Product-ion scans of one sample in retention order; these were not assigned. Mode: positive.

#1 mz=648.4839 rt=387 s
#ProductMz | height
115.104 | 99
116.108 | 78
175.129 | 233
185.097 | 74
337.102 | 999
338.109 | 80
532.264 | 85
588.287 | 105
645.485 | 204
645.586 | 76

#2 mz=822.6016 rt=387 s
#ProductMz | height
108.081 | 604
115.071 | 526
117.086 | 668
137.105 | 335
166.124 | 471
175.130 | 854
204.153 | 517
233.176 | 999
262.197 | 404
291.218 | 620

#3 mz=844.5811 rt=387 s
#ProductMz | height
273.182 | 33
322.229 | 27
389.242 | 33
447.293 | 22
505.334 | 22
737.481 | 28
841.628 | 29
842.101 | 128
842.616 | 53
844.582 | 999

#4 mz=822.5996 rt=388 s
#ProductMz | height
101.090 | 282
117.086 | 728
137.103 | 569
157.120 | 314
166.126 | 318
175.130 | 706
204.151 | 262
233.173 | 999
262.195 | 506
291.215 | 438

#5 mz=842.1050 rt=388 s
#ProductMz | height
175.128 | 287
186.128 | 396
215.146 | 284
244.163 | 396
273.184 | 294
302.206 | 389
503.319 | 320
621.415 | 416
839.653 | 999
842.097 | 831

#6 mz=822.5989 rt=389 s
#ProductMz | height
115.071 | 341
117.087 | 694
137.104 | 409
157.119 | 342
166.125 | 326
175.131 | 895
204.153 | 469
233.174 | 999
262.195 | 542
291.217 | 632

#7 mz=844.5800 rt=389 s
#ProductMz | height
389.255 | 23
505.329 | 28
563.371 | 23
680.466 | 23
795.550 | 18
841.113 | 17
841.646 | 22
842.099 | 78
842.603 | 84
844.581 | 999

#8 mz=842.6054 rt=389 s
#ProductMz | height
117.086 | 277
244.165 | 361
389.250 | 273
505.333 | 500
563.362 | 254
679.464 | 325
737.500 | 262
839.659 | 755
840.654 | 510
842.604 | 999

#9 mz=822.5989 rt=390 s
#ProductMz | height
108.081 | 354
117.086 | 591
137.102 | 304
157.119 | 301
166.125 | 335
175.130 | 999
204.152 | 510
233.174 | 896
262.196 | 361
291.216 | 575

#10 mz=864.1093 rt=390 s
#ProductMz | height
175.130 | 515
186.121 | 622
215.144 | 651
233.176 | 593
273.188 | 999
302.208 | 484
389.269 | 538
505.337 | 664
563.379 | 613
737.500 | 633

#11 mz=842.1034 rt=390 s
#ProductMz | height
117.085 | 181
175.130 | 180
186.120 | 323
273.187 | 189
447.293 | 291
505.333 | 296
563.375 | 193
621.419 | 170
839.649 | 432
842.105 | 999

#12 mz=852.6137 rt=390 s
#ProductMz | height
101.092 | 264
108.082 | 342
117.088 | 366
137.104 | 356
166.125 | 390
175.130 | 999
204.154 | 493
233.173 | 758
262.195 | 604
291.217 | 414

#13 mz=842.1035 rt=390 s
#ProductMz | height
175.127 | 132
186.121 | 122
215.145 | 195
505.339 | 115
563.377 | 206
679.457 | 134
834.092 | 120
839.659 | 347
840.126 | 129
842.102 | 999

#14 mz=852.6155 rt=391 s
#ProductMz | height
108.082 | 357
117.087 | 485
137.103 | 414
166.125 | 776
175.131 | 999
233.173 | 938
262.195 | 670
291.217 | 527
320.236 | 357
349.260 | 529

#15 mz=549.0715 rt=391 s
#ProductMz | height
99.075 | 238
108.081 | 999
115.071 | 288
117.086 | 672
137.105 | 613
157.118 | 229
166.126 | 236
175.131 | 513
233.176 | 250
291.215 | 157

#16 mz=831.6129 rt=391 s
#ProductMz | height
117.087 | 504
186.121 | 829
215.143 | 731
244.165 | 814
273.188 | 817
302.208 | 474
447.296 | 523
563.377 | 553
829.559 | 999
830.055 | 687

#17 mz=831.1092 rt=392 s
#ProductMz | height
117.087 | 790
175.129 | 704
186.121 | 814
215.143 | 670
233.173 | 747
244.165 | 898
273.187 | 999
331.229 | 671
621.421 | 649
829.558 | 947

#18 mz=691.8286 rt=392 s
#ProductMz | height
87.038 | 427
108.079 | 586
117.086 | 831
166.124 | 554
175.128 | 999
195.143 | 359
215.146 | 395
233.174 | 463
505.339 | 377
563.382 | 413

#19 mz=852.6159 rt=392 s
#ProductMz | height
108.080 | 335
115.070 | 391
117.086 | 628
137.103 | 422
166.125 | 285
175.130 | 999
204.151 | 519
233.174 | 996
262.194 | 361
291.216 | 660

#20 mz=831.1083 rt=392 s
#ProductMz | height
175.129 | 645
186.121 | 937
215.142 | 876
244.165 | 774
273.186 | 728
302.209 | 678
447.297 | 643
563.378 | 671
679.462 | 583
829.554 | 999

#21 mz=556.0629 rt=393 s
#ProductMz | height
108.080 | 999
115.070 | 215
117.086 | 475
137.103 | 263
166.122 | 252
175.129 | 226
233.176 | 348
244.170 | 215
553.447 | 283
554.439 | 238

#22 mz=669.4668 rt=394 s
#ProductMz | height
101.092 | 31
117.087 | 44
214.150 | 35
426.394 | 48
487.347 | 41
666.540 | 69
666.985 | 34
667.462 | 44
667.545 | 254
669.467 | 999

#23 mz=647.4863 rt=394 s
#ProductMz | height
115.105 | 642
117.087 | 447
173.151 | 506
175.132 | 564
176.138 | 145
233.171 | 306
283.264 | 159
291.217 | 173
337.106 | 999
645.473 | 159

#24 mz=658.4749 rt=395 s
#ProductMz | height
81.028 | 416
115.106 | 883
117.086 | 461
173.150 | 999
185.132 | 318
214.153 | 711
231.194 | 282
233.171 | 327
243.175 | 592
411.364 | 297

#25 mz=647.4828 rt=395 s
#ProductMz | height
115.107 | 390
117.086 | 999
157.120 | 188
173.151 | 708
175.129 | 578
203.160 | 191
233.179 | 203
337.104 | 996
644.529 | 194
645.471 | 242

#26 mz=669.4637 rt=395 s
#ProductMz | height
117.086 | 45
175.133 | 87
185.130 | 36
214.150 | 56
309.276 | 44
643.580 | 43
658.468 | 39
667.481 | 58
667.540 | 198
669.467 | 999

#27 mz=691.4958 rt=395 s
#ProductMz | height
115.108 | 363
117.085 | 999
137.104 | 641
166.126 | 473
175.130 | 815
186.123 | 336
195.150 | 396
233.175 | 339
349.260 | 360
505.330 | 325

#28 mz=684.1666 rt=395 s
#ProductMz | height
99.074 | 427
108.080 | 602
115.071 | 255
117.087 | 851
137.103 | 277
166.124 | 231
175.131 | 999
195.148 | 276
233.174 | 559
291.216 | 250

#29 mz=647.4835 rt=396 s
#ProductMz | height
115.108 | 840
117.085 | 876
173.150 | 996
175.131 | 517
233.173 | 816
291.224 | 222
337.103 | 999
349.253 | 266
645.432 | 192
645.481 | 241

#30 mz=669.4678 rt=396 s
#ProductMz | height
101.089 | 30
155.102 | 32
173.152 | 45
243.175 | 43
285.228 | 30
291.220 | 36
666.979 | 55
667.501 | 53
667.548 | 168
669.468 | 999

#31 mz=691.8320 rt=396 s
#ProductMz | height
81.025 | 466
101.093 | 356
108.079 | 391
115.071 | 574
117.086 | 822
137.103 | 441
175.129 | 999
186.126 | 410
215.142 | 378
273.187 | 356

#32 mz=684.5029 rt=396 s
#ProductMz | height
99.075 | 215
108.081 | 575
115.070 | 184
117.086 | 999
137.104 | 321
166.125 | 264
173.152 | 157
175.131 | 796
233.172 | 443
291.217 | 224

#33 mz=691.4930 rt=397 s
#ProductMz | height
108.080 | 452
115.071 | 484
117.088 | 706
137.104 | 805
166.126 | 370
175.130 | 999
186.120 | 817
195.146 | 401
215.146 | 492
233.172 | 675

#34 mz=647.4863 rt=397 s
#ProductMz | height
115.072 | 173
115.107 | 559
117.087 | 999
173.151 | 729
175.132 | 471
291.217 | 173
337.102 | 533
644.515 | 193
645.460 | 144
645.592 | 155

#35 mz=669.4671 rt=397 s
#ProductMz | height
195.147 | 50
243.178 | 56
311.308 | 28
337.104 | 36
405.354 | 43
447.288 | 35
666.976 | 55
667.487 | 101
667.550 | 129
669.464 | 999

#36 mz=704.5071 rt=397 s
#ProductMz | height
99.076 | 415
108.080 | 584
115.070 | 452
117.088 | 999
137.102 | 476
175.131 | 627
233.172 | 420
262.194 | 339
291.215 | 763
365.131 | 579

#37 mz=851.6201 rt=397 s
#ProductMz | height
108.079 | 398
115.071 | 575
117.085 | 527
137.103 | 263
157.119 | 337
175.130 | 968
204.152 | 360
233.175 | 999
262.192 | 517
291.214 | 490

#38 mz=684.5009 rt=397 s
#ProductMz | height
99.074 | 296
108.080 | 486
115.071 | 309
117.085 | 743
137.103 | 402
157.119 | 333
166.124 | 434
175.130 | 999
233.173 | 577
291.217 | 346

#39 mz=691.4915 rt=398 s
#ProductMz | height
99.075 | 550
108.081 | 440
117.086 | 999
137.104 | 423
175.132 | 699
186.121 | 523
195.146 | 601
215.148 | 565
233.176 | 383
447.290 | 299

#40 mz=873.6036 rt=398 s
#ProductMz | height
115.072 | 49
173.110 | 27
272.181 | 24
302.206 | 24
621.410 | 23
679.481 | 29
869.668 | 46
871.122 | 149
871.625 | 178
873.604 | 999

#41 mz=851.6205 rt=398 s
#ProductMz | height
101.092 | 308
115.072 | 309
117.087 | 468
137.104 | 516
157.118 | 341
175.130 | 999
204.152 | 368
233.173 | 797
262.194 | 691
291.218 | 503

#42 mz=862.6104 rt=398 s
#ProductMz | height
117.086 | 750
157.119 | 440
175.130 | 616
215.142 | 485
244.163 | 521
273.184 | 820
302.208 | 614
331.230 | 458
858.587 | 415
859.080 | 999

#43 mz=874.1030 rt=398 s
#ProductMz | height
175.129 | 39
505.336 | 38
679.459 | 51
795.553 | 45
870.626 | 37
871.126 | 158
871.622 | 136
872.133 | 92
872.600 | 351
874.104 | 999

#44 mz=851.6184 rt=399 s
#ProductMz | height
99.075 | 293
115.070 | 377
117.086 | 644
157.119 | 317
175.130 | 867
204.152 | 370
233.174 | 999
262.194 | 281
291.217 | 597
320.237 | 308

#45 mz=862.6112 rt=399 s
#ProductMz | height
117.085 | 912
175.129 | 943
186.120 | 931
215.143 | 892
302.210 | 954
505.331 | 652
737.500 | 646
858.573 | 758
859.083 | 999
859.587 | 646

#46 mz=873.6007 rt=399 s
#ProductMz | height
157.100 | 26
175.127 | 26
186.124 | 24
447.290 | 33
563.375 | 26
621.420 | 25
870.605 | 26
871.120 | 108
871.632 | 100
873.603 | 999

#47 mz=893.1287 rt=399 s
#ProductMz | height
117.088 | 552
186.125 | 635
244.165 | 878
273.185 | 999
302.206 | 669
389.257 | 544
679.455 | 919
863.116 | 597
889.663 | 645
890.663 | 548

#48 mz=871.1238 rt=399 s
#ProductMz | height
117.082 | 185
175.123 | 224
176.137 | 264
214.138 | 197
505.343 | 257
563.383 | 289
621.432 | 303
737.506 | 282
795.546 | 201
871.128 | 999

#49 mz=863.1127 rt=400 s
#ProductMz | height
117.086 | 583
175.131 | 598
186.122 | 773
215.142 | 742
244.165 | 695
273.186 | 999
302.208 | 576
447.292 | 642
679.459 | 538
859.080 | 572

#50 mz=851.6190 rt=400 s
#ProductMz | height
99.074 | 329
117.087 | 903
137.102 | 336
157.118 | 464
166.124 | 456
175.129 | 904
204.153 | 580
233.172 | 999
262.195 | 597
291.216 | 380

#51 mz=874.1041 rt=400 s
#ProductMz | height
244.167 | 26
389.254 | 31
563.379 | 22
737.493 | 31
870.622 | 23
871.122 | 74
871.623 | 89
872.130 | 46
872.598 | 182
874.102 | 999

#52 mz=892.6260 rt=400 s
#ProductMz | height
175.130 | 955
186.121 | 553
215.145 | 854
273.191 | 627
302.209 | 999
331.229 | 804
505.334 | 603
563.380 | 703
621.413 | 686
679.458 | 615

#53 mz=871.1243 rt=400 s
#ProductMz | height
117.086 | 92
186.121 | 167
244.159 | 93
447.298 | 152
505.333 | 135
563.374 | 130
621.424 | 178
679.459 | 248
737.499 | 119
871.123 | 999

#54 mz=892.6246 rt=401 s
#ProductMz | height
117.086 | 597
175.130 | 781
186.123 | 575
215.144 | 869
244.163 | 745
273.187 | 970
302.209 | 999
331.226 | 758
360.246 | 498
447.299 | 620

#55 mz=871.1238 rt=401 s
#ProductMz | height
157.119 | 242
186.119 | 221
215.141 | 232
244.164 | 162
447.294 | 162
505.333 | 159
563.387 | 253
679.464 | 216
737.493 | 164
871.126 | 999

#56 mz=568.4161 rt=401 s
#ProductMz | height
87.040 | 192
99.074 | 178
108.082 | 570
115.072 | 239
117.087 | 999
137.101 | 248
166.123 | 185
175.131 | 725
233.175 | 257
367.272 | 189

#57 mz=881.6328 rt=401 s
#ProductMz | height
108.080 | 250
115.068 | 355
117.086 | 516
157.118 | 309
166.124 | 382
175.130 | 887
233.172 | 999
262.194 | 390
291.216 | 682
349.260 | 298

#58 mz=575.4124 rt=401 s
#ProductMz | height
81.024 | 476
87.039 | 493
99.075 | 489
108.080 | 955
117.087 | 999
166.122 | 404
175.132 | 387
186.122 | 746
215.145 | 496
233.172 | 547

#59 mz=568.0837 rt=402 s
#ProductMz | height
99.077 | 193
108.080 | 681
115.071 | 138
117.086 | 999
137.102 | 428
157.118 | 166
166.126 | 214
175.131 | 685
233.174 | 188
411.362 | 199

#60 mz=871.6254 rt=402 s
#ProductMz | height
101.092 | 197
186.122 | 354
233.173 | 210
389.258 | 231
447.297 | 214
505.337 | 222
563.379 | 341
679.460 | 328
737.498 | 294
871.622 | 999

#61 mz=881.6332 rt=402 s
#ProductMz | height
108.079 | 485
117.086 | 448
137.102 | 322
157.118 | 444
175.131 | 999
204.154 | 464
233.173 | 859
291.214 | 576
367.267 | 315
425.312 | 324

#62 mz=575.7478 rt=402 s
#ProductMz | height
87.039 | 339
108.080 | 999
117.086 | 843
195.146 | 348
195.800 | 449
206.141 | 324
215.144 | 376
233.170 | 477
389.254 | 309
447.286 | 388

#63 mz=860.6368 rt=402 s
#ProductMz | height
117.086 | 645
175.131 | 545
186.123 | 958
215.144 | 802
244.166 | 999
273.186 | 757
302.208 | 817
447.292 | 548
621.421 | 520
859.078 | 795

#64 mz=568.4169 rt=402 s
#ProductMz | height
87.038 | 257
108.081 | 541
115.072 | 243
117.086 | 999
137.103 | 623
157.118 | 237
166.126 | 282
175.130 | 916
233.173 | 439
411.363 | 516

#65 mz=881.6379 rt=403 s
#ProductMz | height
108.081 | 406
117.086 | 828
157.121 | 375
166.123 | 434
175.132 | 999
195.143 | 341
233.174 | 954
262.194 | 418
291.217 | 661
349.258 | 369

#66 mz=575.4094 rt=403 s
#ProductMz | height
87.037 | 268
108.081 | 999
117.086 | 905
137.102 | 407
157.103 | 343
166.125 | 391
175.131 | 723
195.147 | 380
224.169 | 313
412.363 | 555

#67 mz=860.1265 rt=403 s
#ProductMz | height
117.085 | 682
175.130 | 781
186.121 | 885
215.143 | 661
244.164 | 873
273.186 | 999
302.209 | 752
563.377 | 649
679.459 | 549
858.580 | 572

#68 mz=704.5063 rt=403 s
#ProductMz | height
101.092 | 244
117.086 | 916
137.103 | 410
166.126 | 482
175.130 | 999
233.173 | 523
283.261 | 399
291.214 | 354
365.135 | 244
563.370 | 262

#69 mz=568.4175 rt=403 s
#ProductMz | height
87.039 | 166
99.074 | 185
108.082 | 910
115.071 | 261
117.086 | 999
137.103 | 391
166.123 | 259
175.131 | 658
233.172 | 315
411.366 | 621

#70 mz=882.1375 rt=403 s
#ProductMz | height
101.091 | 394
108.080 | 383
117.086 | 999
137.102 | 346
157.120 | 361
175.131 | 601
204.151 | 370
233.174 | 757
291.219 | 481
880.578 | 428

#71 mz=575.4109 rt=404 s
#ProductMz | height
87.039 | 372
108.080 | 768
117.086 | 999
137.103 | 744
166.130 | 576
175.127 | 720
185.115 | 315
233.174 | 498
412.360 | 441
505.336 | 387

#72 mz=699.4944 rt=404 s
#ProductMz | height
99.076 | 454
117.086 | 470
247.828 | 522
325.220 | 500
380.245 | 486
409.265 | 575
447.294 | 634
621.430 | 496
679.473 | 559
699.489 | 999

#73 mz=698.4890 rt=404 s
#ProductMz | height
99.075 | 150
117.087 | 222
175.129 | 174
215.144 | 187
244.167 | 146
247.830 | 307
248.159 | 182
438.289 | 187
467.309 | 165
698.489 | 999

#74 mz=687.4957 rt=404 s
#ProductMz | height
99.074 | 214
101.091 | 201
108.081 | 593
115.071 | 332
117.086 | 999
137.102 | 462
157.117 | 204
166.126 | 244
175.131 | 754
233.174 | 597

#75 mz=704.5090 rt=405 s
#ProductMz | height
87.039 | 308
108.080 | 354
115.105 | 252
117.089 | 651
137.103 | 410
175.129 | 999
233.171 | 656
262.196 | 289
283.263 | 585
365.137 | 472

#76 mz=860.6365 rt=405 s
#ProductMz | height
117.087 | 564
175.132 | 745
186.121 | 617
215.144 | 679
233.176 | 582
244.167 | 999
273.185 | 774
389.253 | 554
505.338 | 707
563.380 | 546

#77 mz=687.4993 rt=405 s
#ProductMz | height
108.082 | 587
115.070 | 208
117.086 | 999
137.104 | 307
166.126 | 317
173.151 | 182
175.131 | 552
195.148 | 226
233.174 | 577
291.214 | 181

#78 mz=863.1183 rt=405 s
#ProductMz | height
117.086 | 675
175.130 | 904
186.123 | 714
233.173 | 758
244.167 | 741
273.187 | 959
302.208 | 731
505.339 | 694
563.377 | 999
621.417 | 977

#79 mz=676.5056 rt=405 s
#ProductMz | height
115.108 | 423
117.088 | 521
118.091 | 198
173.150 | 676
175.130 | 649
231.196 | 186
233.169 | 277
337.104 | 725
365.136 | 999
366.135 | 213

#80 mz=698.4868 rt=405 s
#ProductMz | height
186.123 | 232
244.169 | 132
267.179 | 128
325.221 | 139
380.250 | 179
389.251 | 133
447.294 | 145
467.316 | 240
467.813 | 142
698.486 | 999

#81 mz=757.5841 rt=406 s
#ProductMz | height
115.071 | 73
175.129 | 145
227.197 | 64
228.203 | 63
438.796 | 63
467.297 | 74
525.852 | 79
589.479 | 100
753.601 | 67
757.581 | 999

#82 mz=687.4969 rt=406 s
#ProductMz | height
99.075 | 244
108.080 | 379
115.070 | 402
117.087 | 950
137.103 | 397
166.124 | 230
175.130 | 999
195.149 | 229
233.173 | 434
291.217 | 230

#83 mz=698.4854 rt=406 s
#ProductMz | height
175.132 | 98
186.123 | 99
247.829 | 180
273.189 | 117
380.245 | 124
389.254 | 113
409.263 | 118
467.307 | 96
696.012 | 126
698.488 | 999

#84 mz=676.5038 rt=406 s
#ProductMz | height
115.069 | 214
115.105 | 450
117.086 | 422
173.153 | 360
174.152 | 208
175.129 | 487
233.174 | 225
291.212 | 190
365.136 | 999
366.135 | 217

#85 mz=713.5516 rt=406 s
#ProductMz | height
108.081 | 190
117.087 | 291
137.102 | 133
166.123 | 101
175.129 | 175
233.173 | 204
505.332 | 119
679.469 | 116
711.573 | 323
713.552 | 999

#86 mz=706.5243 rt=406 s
#ProductMz | height
99.072 | 307
108.081 | 392
115.071 | 296
117.086 | 743
175.132 | 999
227.201 | 273
233.173 | 739
283.260 | 309
365.139 | 322
467.308 | 229

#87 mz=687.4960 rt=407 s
#ProductMz | height
99.075 | 206
108.081 | 519
115.070 | 306
117.087 | 999
137.104 | 541
157.118 | 199
166.124 | 353
175.131 | 906
233.174 | 664
291.218 | 226

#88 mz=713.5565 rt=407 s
#ProductMz | height
117.085 | 228
137.103 | 87
166.124 | 123
175.129 | 169
215.143 | 95
447.294 | 101
563.380 | 85
679.467 | 102
711.572 | 283
713.552 | 999

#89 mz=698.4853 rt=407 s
#ProductMz | height
117.087 | 168
244.164 | 125
247.830 | 129
267.178 | 172
273.185 | 130
409.270 | 152
438.291 | 247
467.307 | 175
696.002 | 132
698.483 | 999

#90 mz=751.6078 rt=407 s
#ProductMz | height
99.075 | 187
108.082 | 231
117.085 | 437
166.127 | 179
175.130 | 237
186.118 | 247
195.149 | 233
227.200 | 608
291.212 | 175
751.607 | 999

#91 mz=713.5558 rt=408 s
#ProductMz | height
108.083 | 143
117.087 | 222
175.129 | 139
215.146 | 125
233.172 | 103
244.165 | 104
447.292 | 99
679.463 | 96
711.574 | 176
713.556 | 999

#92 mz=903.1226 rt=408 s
#ProductMz | height
117.088 | 70
186.119 | 62
505.336 | 63
679.439 | 70
737.498 | 66
899.138 | 92
900.143 | 217
900.660 | 76
901.610 | 419
903.125 | 999

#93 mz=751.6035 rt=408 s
#ProductMz | height
117.085 | 239
137.104 | 167
175.132 | 252
206.138 | 187
227.198 | 685
233.173 | 332
318.231 | 193
563.375 | 147
691.572 | 196
751.604 | 999

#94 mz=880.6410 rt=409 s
#ProductMz | height
87.040 | 212
101.091 | 370
115.071 | 255
117.087 | 513
175.130 | 999
217.100 | 204
233.173 | 870
262.198 | 469
291.216 | 444
320.243 | 193

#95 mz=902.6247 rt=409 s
#ProductMz | height
101.093 | 41
186.131 | 33
233.175 | 79
302.714 | 40
564.380 | 39
621.427 | 42
899.633 | 56
900.144 | 137
900.652 | 122
902.624 | 999

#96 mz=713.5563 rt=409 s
#ProductMz | height
108.083 | 103
117.086 | 193
137.102 | 139
175.129 | 185
186.124 | 171
233.177 | 118
563.369 | 98
679.455 | 159
711.577 | 260
713.559 | 999

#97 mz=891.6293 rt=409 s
#ProductMz | height
175.133 | 325
233.174 | 336
244.164 | 329
273.185 | 458
355.070 | 999
371.103 | 773
445.119 | 445
887.599 | 607
888.100 | 473
888.602 | 345

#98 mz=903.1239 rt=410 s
#ProductMz | height
186.123 | 66
447.293 | 61
505.336 | 57
621.420 | 65
738.506 | 53
900.143 | 182
900.651 | 186
901.144 | 100
901.616 | 412
903.125 | 999

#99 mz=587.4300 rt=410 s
#ProductMz | height
79.061 | 165
101.091 | 231
108.082 | 468
117.085 | 999
137.100 | 287
157.116 | 346
166.126 | 204
175.131 | 745
233.173 | 692
541.400 | 191

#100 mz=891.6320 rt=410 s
#ProductMz | height
175.130 | 925
186.122 | 736
215.144 | 658
244.165 | 800
273.186 | 647
302.209 | 862
355.069 | 823
371.100 | 795
737.502 | 643
888.102 | 999

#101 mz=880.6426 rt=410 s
#ProductMz | height
108.080 | 379
115.071 | 679
117.088 | 372
157.119 | 522
166.123 | 420
175.130 | 970
204.149 | 372
233.173 | 999
262.194 | 349
291.214 | 464

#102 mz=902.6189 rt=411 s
#ProductMz | height
87.039 | 40
175.135 | 35
186.124 | 34
233.176 | 41
563.380 | 34
679.459 | 39
737.502 | 44
900.139 | 145
900.646 | 159
902.620 | 999

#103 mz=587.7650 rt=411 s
#ProductMz | height
87.038 | 252
108.080 | 382
115.071 | 407
117.086 | 999
137.102 | 505
166.125 | 236
175.132 | 542
195.147 | 209
233.173 | 455
291.212 | 223

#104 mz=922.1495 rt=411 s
#ProductMz | height
175.131 | 742
186.124 | 631
215.143 | 456
233.176 | 471
244.163 | 999
273.187 | 595
302.207 | 519
505.334 | 432
679.461 | 661
737.500 | 486

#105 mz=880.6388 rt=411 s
#ProductMz | height
117.086 | 623
137.103 | 450
157.120 | 334
166.125 | 305
175.131 | 999
195.147 | 251
204.152 | 328
233.174 | 761
262.194 | 426
291.216 | 464

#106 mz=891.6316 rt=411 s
#ProductMz | height
117.087 | 748
175.131 | 946
215.144 | 832
233.173 | 706
244.164 | 868
273.187 | 737
621.418 | 663
679.459 | 629
887.605 | 653
888.103 | 999

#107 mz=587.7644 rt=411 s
#ProductMz | height
79.058 | 206
99.078 | 343
101.091 | 212
108.082 | 841
115.071 | 332
117.087 | 999
137.102 | 266
166.126 | 247
175.132 | 839
233.173 | 787

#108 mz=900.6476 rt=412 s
#ProductMz | height
175.130 | 415
186.123 | 415
215.143 | 377
233.174 | 562
273.188 | 354
447.298 | 385
505.339 | 403
563.384 | 399
737.508 | 502
900.643 | 999

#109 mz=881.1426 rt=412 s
#ProductMz | height
101.091 | 300
108.081 | 392
115.071 | 419
117.086 | 890
157.119 | 306
175.131 | 999
204.151 | 426
233.174 | 887
262.195 | 446
291.215 | 779

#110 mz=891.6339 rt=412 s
#ProductMz | height
117.087 | 953
175.129 | 811
186.123 | 760
233.173 | 570
244.166 | 849
273.186 | 999
302.210 | 691
447.297 | 619
563.379 | 599
679.460 | 535

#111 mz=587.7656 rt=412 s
#ProductMz | height
87.038 | 125
99.074 | 173
108.082 | 424
115.073 | 250
117.086 | 999
118.089 | 123
137.101 | 493
166.126 | 118
175.131 | 704
233.174 | 391

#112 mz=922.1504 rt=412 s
#ProductMz | height
175.131 | 560
186.122 | 999
206.139 | 406
215.146 | 902
233.174 | 645
273.188 | 499
302.206 | 453
447.299 | 441
621.424 | 530
891.622 | 471

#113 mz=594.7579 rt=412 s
#ProductMz | height
99.075 | 331
108.081 | 999
117.086 | 995
137.103 | 646
166.126 | 383
175.130 | 624
186.120 | 462
195.800 | 861
215.145 | 460
233.170 | 344

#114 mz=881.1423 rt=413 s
#ProductMz | height
101.091 | 354
117.086 | 754
137.104 | 333
157.119 | 305
166.124 | 320
175.130 | 999
204.153 | 505
233.174 | 961
262.194 | 620
291.216 | 542

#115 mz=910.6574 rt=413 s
#ProductMz | height
101.092 | 250
108.080 | 381
115.070 | 246
117.087 | 412
157.120 | 347
159.135 | 269
175.130 | 642
204.152 | 286
233.173 | 999
291.218 | 307

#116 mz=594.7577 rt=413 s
#ProductMz | height
87.038 | 327
108.080 | 999
115.071 | 498
117.084 | 376
137.107 | 374
166.126 | 564
175.130 | 540
186.124 | 413
195.148 | 369
233.173 | 750

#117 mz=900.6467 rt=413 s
#ProductMz | height
186.120 | 311
233.176 | 292
273.186 | 350
389.253 | 212
563.372 | 204
621.412 | 276
679.456 | 226
737.512 | 250
897.675 | 217
900.646 | 999

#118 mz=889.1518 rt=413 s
#ProductMz | height
117.087 | 701
175.131 | 999
186.121 | 827
215.145 | 951
233.173 | 734
244.166 | 845
273.186 | 845
302.208 | 940
563.381 | 606
679.459 | 686

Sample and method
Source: Homo sapiens
Acquired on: maXis
Material: skin
Clinical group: healthy
Data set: DrugMetabolism
Accession: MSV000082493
